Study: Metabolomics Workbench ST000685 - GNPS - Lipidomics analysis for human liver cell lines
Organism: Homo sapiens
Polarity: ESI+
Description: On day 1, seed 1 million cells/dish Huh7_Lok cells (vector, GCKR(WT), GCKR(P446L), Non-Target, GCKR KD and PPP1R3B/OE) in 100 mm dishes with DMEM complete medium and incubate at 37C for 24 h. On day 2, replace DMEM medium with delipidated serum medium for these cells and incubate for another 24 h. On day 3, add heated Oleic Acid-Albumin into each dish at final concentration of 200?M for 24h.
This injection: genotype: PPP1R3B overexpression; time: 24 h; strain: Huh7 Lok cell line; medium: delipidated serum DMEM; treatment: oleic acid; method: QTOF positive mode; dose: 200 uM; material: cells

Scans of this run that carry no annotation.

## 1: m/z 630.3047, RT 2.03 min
High [over 30%]: [630.305, 527.205]
Mid [10 to 30%]: [548.314, 532.335]
Low [up to 10%]: [595.429, 588.307, 570.284, 514.255, 489.354, 489.234, 485.202, 473.265, 467.187, 455.178, 360.050, 304.022, 262.094, 262.082, 244.952, 203.006, 104.107, 86.098]

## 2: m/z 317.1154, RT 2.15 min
High [over 30%]: [317.115, 256.964]
Mid [10 to 30%]: [300.261]
Low [up to 10%]: [299.310, 299.272, 299.257, 299.159, 299.027, 298.894, 274.971, 268.235, 257.242, 257.004, 250.228, 215.100, 196.949, 151.060, 133.101, 128.951, 121.107, 98.975, 57.070]

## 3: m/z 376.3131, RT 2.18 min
High [over 30%]: [376.317]
Mid [10 to 30%]: [335.188]
Low [up to 10%]: [359.281, 359.256, 359.248, 359.210, 353.195, 340.361, 336.220, 335.278, 335.252, 317.021, 313.201, 304.903, 302.191, 295.194, 274.976, 256.965, 218.127, 207.985, 190.145, 165.159]

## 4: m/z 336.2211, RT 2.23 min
High [over 30%]: [313.205, 295.194]
Low [up to 10%]: [331.216, 319.297, 268.262]

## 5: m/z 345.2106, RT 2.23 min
High [over 30%]: [345.209]
Mid [10 to 30%]: [328.081, 285.236]
Low [up to 10%]: [285.168, 269.299, 262.982, 169.061, 153.063, 135.119, 132.992, 88.976]

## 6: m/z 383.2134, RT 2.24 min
High [over 30%]: [383.214, 301.209, 301.141]
Low [up to 10%]: [365.316, 323.199, 305.282, 104.993, 95.085]

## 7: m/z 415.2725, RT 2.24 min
High [over 30%]: [313.204, 295.194]
Mid [10 to 30%]: [355.216]
Low [up to 10%]: [373.226, 355.249, 331.215]

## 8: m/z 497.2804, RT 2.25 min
High [over 30%]: [497.278, 377.197]
Mid [10 to 30%]: [437.210, 437.125, 395.210]
Low [up to 10%]: [453.224, 441.239, 441.213, 437.250, 377.152, 295.196, 283.174]

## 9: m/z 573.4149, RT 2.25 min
High [over 30%]: [573.416]
Low [up to 10%]: [513.247, 513.118, 471.194, 453.182, 279.052, 261.039]

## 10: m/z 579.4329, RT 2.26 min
High [over 30%]: [579.434, 301.212, 301.140]
Low [up to 10%]: [519.263, 519.207, 250.180]

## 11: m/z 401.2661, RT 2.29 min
High [over 30%]: [401.263]
Mid [10 to 30%]: [360.184]
Low [up to 10%]: [383.257, 378.207, 351.290, 341.096, 340.968, 319.261, 312.297, 301.208, 301.184, 301.159, 300.185, 299.183, 156.109, 89.117, 81.070, 59.061]

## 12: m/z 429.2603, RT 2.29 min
High [over 30%]: [429.262]
Mid [10 to 30%]: [310.285]
Low [up to 10%]: [412.178, 388.317, 369.208, 205.191, 59.065]

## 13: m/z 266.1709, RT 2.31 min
High [over 30%]: [266.172, 150.025, 149.022]
Low [up to 10%]: [206.088, 205.087, 165.005, 122.030, 115.074, 65.039, 58.076, 57.038]

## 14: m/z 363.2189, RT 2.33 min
High [over 30%]: [363.215, 345.220, 322.204, 303.232, 251.042, 247.132, 191.115, 185.007]
Mid [10 to 30%]: [346.269, 345.200, 303.217, 161.130, 120.102, 81.072, 57.071]
Low [up to 10%]: [219.098, 205.155, 159.122, 123.125]

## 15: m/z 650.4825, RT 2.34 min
High [over 30%]: [650.483, 307.262]
Mid [10 to 30%]: [633.455, 184.072]
Low [up to 10%]: [648.367, 351.289, 133.084, 123.116, 89.060, 81.073]

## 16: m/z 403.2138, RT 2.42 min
High [over 30%]: [403.212, 321.209]
Mid [10 to 30%]: [343.199, 339.219]
Low [up to 10%]: [384.946, 362.234, 244.867]

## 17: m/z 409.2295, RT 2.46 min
High [over 30%]: [409.230, 327.227]
Low [up to 10%]: [326.246, 321.238, 321.210]

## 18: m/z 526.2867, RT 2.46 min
High [over 30%]: [526.288, 465.235]
Low [up to 10%]: [508.367, 483.246, 463.742, 341.306, 185.075, 184.074, 167.980, 124.937]

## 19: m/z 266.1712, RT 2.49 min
High [over 30%]: [266.172, 150.026, 149.023]
Mid [10 to 30%]: [249.187]
Low [up to 10%]: [206.089, 148.094, 121.030, 119.084, 115.074, 57.073]

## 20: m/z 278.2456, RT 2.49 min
High [over 30%]: [149.022]
Mid [10 to 30%]: [278.245, 205.084]
Low [up to 10%]: [121.028]

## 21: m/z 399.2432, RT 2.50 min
High [over 30%]: [399.245, 381.314, 380.949, 240.875]
Mid [10 to 30%]: [353.325, 321.211, 310.285]
Low [up to 10%]: [367.310, 364.325, 363.303, 339.295, 296.294, 249.252, 205.198, 199.071, 173.097, 159.117, 145.105, 133.099, 129.056, 115.059, 101.096]

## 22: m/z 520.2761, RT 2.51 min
High [over 30%]: [520.277, 459.221]
Mid [10 to 30%]: [497.211, 479.204, 477.232]
Low [up to 10%]: [503.379, 503.301, 476.394, 476.379, 421.203, 403.199, 323.224, 309.274, 307.269, 242.285, 210.966, 192.959, 179.970, 161.970, 136.931, 118.922]

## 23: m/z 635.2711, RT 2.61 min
High [over 30%]: [494.398]
Mid [10 to 30%]: [635.273, 617.399, 581.235, 308.266]

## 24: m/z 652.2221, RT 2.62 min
High [over 30%]: [583.243, 582.251, 527.186, 526.183, 395.093, 339.035]
Mid [10 to 30%]: [643.303, 635.281, 471.122, 394.092, 393.078, 338.026, 337.019, 184.073]
Low [up to 10%]: [644.308, 637.304, 567.227, 309.269]

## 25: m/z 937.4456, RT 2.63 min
High [over 30%]: [937.438, 659.285, 301.140]
Low [up to 10%]: [660.291]

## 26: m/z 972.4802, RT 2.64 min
High [over 30%]: [637.304]
Mid [10 to 30%]: [972.480, 654.331, 638.307, 581.239]
Low [up to 10%]: [655.334]

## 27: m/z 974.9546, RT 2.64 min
High [over 30%]: [974.957, 659.286, 637.304]
Mid [10 to 30%]: [660.290, 654.330, 638.308, 581.240]
Low [up to 10%]: [966.946, 966.441, 655.334]

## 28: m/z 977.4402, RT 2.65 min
High [over 30%]: [977.435, 659.285]
Mid [10 to 30%]: [660.289]
Low [up to 10%]: [659.787]

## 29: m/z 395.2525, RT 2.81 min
High [over 30%]: [395.253]
Mid [10 to 30%]: [321.214]
Low [up to 10%]: [377.340, 377.321, 335.222, 307.307, 301.101, 196.126, 195.117, 149.096, 149.061, 134.088, 88.113]

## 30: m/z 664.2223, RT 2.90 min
High [over 30%]: [664.219]
Mid [10 to 30%]: [523.397]
Low [up to 10%]: [604.211, 603.947, 554.250, 552.250, 543.916, 526.898, 444.282, 442.284, 346.302, 344.308, 184.073, 172.974, 122.055, 120.055]

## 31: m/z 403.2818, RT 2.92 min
High [over 30%]: [403.281]
Low [up to 10%]: [386.305, 360.969, 343.104, 341.357, 329.164, 321.217, 320.982, 320.946, 317.000, 314.302, 312.303, 297.329, 284.273, 284.266, 283.265, 260.962, 211.093, 179.110, 136.121, 123.039]

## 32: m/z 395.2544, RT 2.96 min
High [over 30%]: [395.256]
Low [up to 10%]: [378.269, 377.373, 377.338, 363.329, 363.288, 359.329, 353.945, 339.227, 335.227, 321.231, 321.209, 283.243, 251.194, 195.126, 159.119, 123.082, 121.104]

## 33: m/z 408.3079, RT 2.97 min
High [over 30%]: [408.309, 266.172, 250.178, 221.175]
Mid [10 to 30%]: [406.292, 362.303, 81.019]
Low [up to 10%]: [278.209, 249.206, 249.169, 248.162, 236.162, 222.182, 220.166, 206.151, 195.122, 192.136, 178.120, 164.104, 150.088, 136.072, 94.027]

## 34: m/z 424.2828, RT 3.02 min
High [over 30%]: [424.281, 237.148]
Mid [10 to 30%]: [422.265, 266.151]
Low [up to 10%]: [378.276, 323.225, 310.140, 294.182, 282.149, 265.143, 252.138, 222.125, 124.013, 96.994]

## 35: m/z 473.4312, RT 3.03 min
High [over 30%]: [473.430, 88.113]
Low [up to 10%]: [455.289, 88.080]

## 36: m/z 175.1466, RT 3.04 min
High [over 30%]: [175.148]
Mid [10 to 30%]: [119.085, 91.055]
Low [up to 10%]: [69.070]

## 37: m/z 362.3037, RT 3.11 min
High [over 30%]: [362.302, 345.298, 327.289]
Mid [10 to 30%]: [253.251]
Low [up to 10%]: [283.262, 271.264, 123.117, 109.104, 97.102, 95.086, 71.086, 57.071]

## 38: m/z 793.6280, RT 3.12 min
High [over 30%]: [793.623, 408.308]
Mid [10 to 30%]: [711.492, 569.400, 250.175, 221.176]
Low [up to 10%]: [689.491, 406.291, 379.258, 362.300, 266.173, 236.176]

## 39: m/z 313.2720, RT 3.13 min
High [over 30%]: [149.023, 91.055]
Mid [10 to 30%]: [313.274, 205.086]
Low [up to 10%]: [281.245, 271.264, 253.216, 239.071]

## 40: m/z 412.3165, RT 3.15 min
High [over 30%]: [412.311, 376.315, 352.310, 330.248, 275.257]
Mid [10 to 30%]: [395.357, 395.291, 377.342, 59.061]
Low [up to 10%]: [395.259, 394.366, 394.347, 376.356, 371.170, 351.302, 345.277, 331.258, 175.142, 107.068, 89.059, 88.112, 71.087]

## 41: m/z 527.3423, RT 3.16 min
High [over 30%]: [527.339]
Mid [10 to 30%]: [407.240]
Low [up to 10%]: [525.699, 509.402, 509.266, 486.260, 478.395, 467.266, 467.202, 465.246, 445.223, 425.262, 406.252, 365.107, 347.095, 328.198, 309.210, 271.246, 245.095, 245.083, 183.032, 122.070]

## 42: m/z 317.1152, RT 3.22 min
High [over 30%]: [317.112]
Mid [10 to 30%]: [256.965]
Low [up to 10%]: [282.261, 274.969, 196.949, 163.110, 149.059, 129.070, 98.978]

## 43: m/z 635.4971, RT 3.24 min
High [over 30%]: [635.495, 329.243]
Low [up to 10%]: [617.364, 562.259, 250.177]

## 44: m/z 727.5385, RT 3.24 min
High [over 30%]: [667.518]
Mid [10 to 30%]: [727.541, 443.267, 309.209]
Low [up to 10%]: [685.527, 653.497, 635.485, 401.260, 383.246, 327.219, 323.227]

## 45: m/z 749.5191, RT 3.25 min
High [over 30%]: [749.523, 689.503, 465.250]
Mid [10 to 30%]: [615.465]
Low [up to 10%]: [667.516, 633.479, 629.472, 437.255, 405.298, 405.226, 391.212, 367.282]

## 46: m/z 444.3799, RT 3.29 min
High [over 30%]: [444.379, 59.062]
Low [up to 10%]: [342.239, 324.226, 310.213, 309.208]

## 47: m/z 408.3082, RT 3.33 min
High [over 30%]: [408.309, 362.303, 266.172, 250.178, 221.175]
Mid [10 to 30%]: [206.152, 81.019]
Low [up to 10%]: [294.166, 249.169, 248.161, 236.162, 222.182, 220.166, 195.123, 192.135, 178.120, 164.104, 150.088, 136.073, 122.059, 94.026]

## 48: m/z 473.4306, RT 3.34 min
High [over 30%]: [473.431, 88.112]
Low [up to 10%]: [353.236, 88.076]

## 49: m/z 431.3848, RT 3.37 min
High [over 30%]: [431.383, 349.241]
Mid [10 to 30%]: [367.251, 244.190, 228.194]
Low [up to 10%]: [390.267, 390.240, 389.233, 387.217, 371.230, 363.303, 312.298, 311.295, 244.252, 227.162, 211.166, 193.159, 181.157, 175.148, 173.131, 163.148, 149.131]

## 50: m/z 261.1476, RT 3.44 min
High [over 30%]: [201.059, 160.035, 159.034, 140.003, 116.995, 99.978, 98.976]
Mid [10 to 30%]: [141.004, 140.964]
Low [up to 10%]: [159.012]

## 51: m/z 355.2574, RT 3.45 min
High [over 30%]: [355.260]
Mid [10 to 30%]: [337.359, 295.217, 234.899]
Low [up to 10%]: [338.338, 323.289, 199.076, 165.071, 139.116, 95.084, 83.087]

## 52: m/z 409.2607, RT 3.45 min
High [over 30%]: [367.256, 349.240]
Mid [10 to 30%]: [409.261, 392.340, 391.356, 391.331, 363.304, 317.279, 250.175, 221.175, 149.023]
Low [up to 10%]: [267.176, 266.171, 251.181, 222.176, 207.164, 196.123, 195.115, 150.027, 149.134, 133.086, 121.101]

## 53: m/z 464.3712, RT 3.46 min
High [over 30%]: [423.325, 74.097]
Mid [10 to 30%]: [441.335, 343.014, 341.039, 306.280, 171.137]
Low [up to 10%]: [447.269, 404.295, 124.997]

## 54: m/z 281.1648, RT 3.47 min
High [over 30%]: [151.028, 150.026, 149.023]
Mid [10 to 30%]: [207.092]
Low [up to 10%]: [206.090, 198.132, 123.032, 122.031, 121.028]

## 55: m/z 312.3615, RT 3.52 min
High [over 30%]: [312.362]
Low [up to 10%]: [295.233, 295.216, 295.187, 295.152, 277.201, 270.278, 252.050, 226.991, 226.251, 211.099, 210.932, 209.932, 205.085, 149.023, 135.116, 91.055, 67.059, 62.064, 59.052, 57.073]

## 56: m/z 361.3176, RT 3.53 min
High [over 30%]: [361.317]
Low [up to 10%]: [344.161, 310.311, 301.159, 301.141, 301.049, 286.308, 278.932, 258.998, 240.984, 214.966, 203.101, 164.077, 163.074, 149.132, 147.032, 121.071, 120.092, 105.034, 82.074, 70.066, 69.074]

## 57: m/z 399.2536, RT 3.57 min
High [over 30%]: [399.251, 338.967]
Mid [10 to 30%]: [381.322, 299.160, 256.966]
Low [up to 10%]: [382.340, 381.294, 357.006, 353.322, 341.284, 339.289, 296.291, 274.976, 255.196, 241.203, 199.071, 191.109, 175.021, 169.102, 147.118, 121.098, 101.096]

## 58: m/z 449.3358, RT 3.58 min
High [over 30%]: [449.341, 59.062]
Low [up to 10%]: [431.353, 414.311, 389.250, 367.274]

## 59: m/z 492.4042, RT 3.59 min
High [over 30%]: [492.406, 475.296, 419.231, 363.170, 102.128]
Mid [10 to 30%]: [433.270, 307.109, 251.044]
Low [up to 10%]: [475.179, 474.395, 460.344, 457.350, 436.237, 391.277, 380.165, 379.165, 267.041, 149.022, 60.084]

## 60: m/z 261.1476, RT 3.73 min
High [over 30%]: [261.151, 159.033, 141.005, 99.978, 98.975]
Mid [10 to 30%]: [244.115, 220.090, 159.995, 159.010, 135.113, 135.081]
Low [up to 10%]: [203.056, 160.037, 140.000, 107.049, 102.968]

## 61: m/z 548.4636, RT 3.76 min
High [over 30%]: [270.315]
Mid [10 to 30%]: [548.465]
Low [up to 10%]: [149.020]

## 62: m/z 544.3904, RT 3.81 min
High [over 30%]: [544.390]
Mid [10 to 30%]: [88.112]
Low [up to 10%]: [527.357, 526.463, 509.371, 503.301, 484.304, 482.832, 462.964, 401.223, 397.294, 371.240, 309.293, 283.264, 266.171, 135.079]

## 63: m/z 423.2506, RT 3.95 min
High [over 30%]: [423.252]
Mid [10 to 30%]: [405.372, 391.321]
Low [up to 10%]: [377.381, 363.182, 362.956, 362.928, 233.000, 227.180, 214.996, 201.161, 191.183, 135.113, 95.086, 83.084]
